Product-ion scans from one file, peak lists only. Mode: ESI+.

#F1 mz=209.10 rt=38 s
[117.033,45], [165.070,80], [166.078,265], [177.070,31], [178.078,50], [179.086,156], [181.101,36], [194.073,1000], [209.096,110]

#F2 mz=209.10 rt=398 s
[165.070,44], [166.078,142], [177.070,57], [178.078,47], [179.086,133], [181.101,64], [194.073,1000], [209.096,62]

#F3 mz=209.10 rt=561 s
[117.033,44], [165.070,79], [166.078,268], [177.070,31], [178.078,51], [179.086,155], [181.101,37], [191.086,20], [194.073,1000], [209.096,107]

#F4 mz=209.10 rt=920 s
[165.070,40], [166.078,148], [177.070,55], [178.078,47], [179.086,131], [181.101,61], [194.073,1000], [209.096,59]

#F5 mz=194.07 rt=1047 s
[59.005,38], [60.047,42], [63.008,38], [143.176,39], [165.070,150], [166.078,1000], [170.808,41]

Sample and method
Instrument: LTQ Orbitrap
Run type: standard
Extract: 75% methanol with 0.1% formic acid
Material: polyphenol standard compound
Study: MSn study of polyphenol standards
Tags: Reference compounds, Standards, Polyphenols, Flavonoids, MSn fragmentation, Spectral trees
